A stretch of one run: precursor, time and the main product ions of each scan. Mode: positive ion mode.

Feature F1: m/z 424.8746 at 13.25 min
220.985 100 | 159.001 40 | 288.983 14 | 92.940 9 | 152.906 9 | 189.053 8 | 221.990 8 | 237.159 8 | 228.019 8 | 152.990 8

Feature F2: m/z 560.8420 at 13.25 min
288.987 100 | 220.985 58 | 227.001 38 | 158.996 20 | 289.988 12 | 262.982 10 | 337.003 9 | 330.981 8 | 90.998 8 | 425.193 8

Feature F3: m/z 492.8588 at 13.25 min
220.986 100 | 288.988 52 | 289.989 12 | 227.001 11 | 159.002 10 | 224.961 7 | 90.997 6 | 201.001 6 | 285.882 6 | 481.906 6

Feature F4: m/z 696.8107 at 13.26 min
288.986 100 | 227.002 38 | 289.990 15 | 554.980 15 | 158.998 13 | 466.984 11 | 424.997 10 | 686.999 8 | 330.986 8 | 356.987 8

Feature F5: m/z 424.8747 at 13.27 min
220.958 100 | 214.943 16 | 238.975 16 | 288.951 14 | 90.988 12 | 178.951 11 | 91.989 11 | 258.963 11 | 159.985 11 | 289.948 11

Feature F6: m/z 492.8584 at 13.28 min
220.958 100 | 288.951 55 | 158.980 19 | 289.957 13 | 160.000 11 | 91.001 10 | 251.163 10 | 350.938 9 | 152.967 9 | 316.942 9

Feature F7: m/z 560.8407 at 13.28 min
288.951 100 | 220.957 59 | 226.973 16 | 221.963 13 | 289.955 12 | 350.925 9 | 158.979 9 | 394.886 7 | 404.915 7 | 324.925 7

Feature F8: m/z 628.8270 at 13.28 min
288.953 100 | 220.960 18 | 226.975 11 | 424.943 8 | 356.942 8 | 200.974 7 | 452.904 7 | 174.949 6 | 354.926 6 | 559.885 6

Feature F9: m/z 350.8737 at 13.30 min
349.177 100 | 214.914 31 | 250.946 25 | 215.007 18 | 300.911 17 | 157.123 16 | 284.872 16 | 210.958 15 | 195.101 15 | 281.903 14

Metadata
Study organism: Scleractinia
Acquired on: maXis
Preparation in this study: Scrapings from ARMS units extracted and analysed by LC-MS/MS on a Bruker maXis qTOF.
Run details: method: maXis qTOF LC-MS; material: ARMS unit scrapings; setting: coral reef with pH gradient, Papua New Guinea
Project: Papua New Guinea pH gradient ARMS
